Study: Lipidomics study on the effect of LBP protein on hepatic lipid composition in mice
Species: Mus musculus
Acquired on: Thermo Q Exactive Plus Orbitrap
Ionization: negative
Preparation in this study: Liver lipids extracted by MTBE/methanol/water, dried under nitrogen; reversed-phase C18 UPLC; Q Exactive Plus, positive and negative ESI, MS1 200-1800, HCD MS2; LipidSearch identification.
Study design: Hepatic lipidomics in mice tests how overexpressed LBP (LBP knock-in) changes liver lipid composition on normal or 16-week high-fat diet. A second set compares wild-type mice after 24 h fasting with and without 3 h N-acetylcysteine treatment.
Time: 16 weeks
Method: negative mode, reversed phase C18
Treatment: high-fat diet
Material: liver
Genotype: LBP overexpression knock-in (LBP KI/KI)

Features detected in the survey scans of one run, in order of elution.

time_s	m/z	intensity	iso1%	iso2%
1226	306.9171	5.3e5	8	32
1226	374.9041	4.8e5	-	-
1226	238.9299	3.2e5	-	-
1226	402.8824	2.8e5	-	-
1227	387.1120	3.4e5	20	-
1229	435.8912	6.2e5	-	-
1230	510.8782	6.9e5	-	-
1230	442.8912	5.6e5	-	-
1230	503.8784	5.5e5	19	-
1230	439.8855	3.9e5	-	-
1230	507.8726	2.9e5	-	-
1231	639.8532	3.2e5	-	-
1233	646.8533	5.0e5	13	37
1233	571.8658	3.4e5	20	-
1234	578.8659	5.8e5	-	-
1234	714.8398	4.1e5	-	-
1237	452.9199	4.5e6	9	-
1237	520.9068	4.3e6	9	4
1237	316.9457	4.2e6	6	2
1237	588.8945	3.9e6	12	4
1237	384.9329	3.5e6	9	3
1237	248.9587	3.0e6	5	-
1237	656.8816	2.5e6	12	5
1237	724.8687	1.8e6	14	5
1237	792.8559	1.2e6	14	-
1237	860.8434	7.7e5	17	6
1237	740.8428	4.9e5	-	-
1237	400.9067	3.3e5	-	-
1237	782.8269	2.8e5	-	-
1238	928.8305	4.4e5	20	-
1238	808.8301	4.3e5	20	16
1238	786.8385	3.3e5	31	-
1241	604.8685	7.4e5	-	-
1241	672.8556	6.0e5	-	-
1242	536.8807	6.7e5	-	-
1242	650.8645	5.7e5	17	7
1242	718.8515	4.4e5	-	-
1242	734.8245	4.0e5	-	-
1244	666.8374	4.9e5	15	11
1245	468.8936	6.0e5	-	-
1245	802.8122	2.9e5	22	21
1245	294.9513	2.9e5	22	-
1246	514.8899	8.4e5	9	-
1246	582.8775	6.8e5	12	-
1246	446.9030	6.8e5	-	-
1246	362.9385	5.8e5	-	-
1248	598.8504	5.5e5	12	14
1249	462.8755	6.2e5	13	-
1249	530.8625	5.7e5	9	13
1249	226.9642	2.9e5	15	-
1250	394.8881	1.9e6	9	-
1255	326.9012	7.9e5	5	9
1260	472.8307	3.7e5	10	20
1260	258.9140	3.5e5	-	-
1260	336.8565	3.0e5	-	-
1296	206.9709	1.4e6	5	-
1296	320.8841	1.1e6	6	-
1296	265.1462	9.7e5	13	-
1296	472.8307	6.8e5	-	-
1296	349.8646	3.5e5	-	-
1296	404.8433	3.2e5	-	-
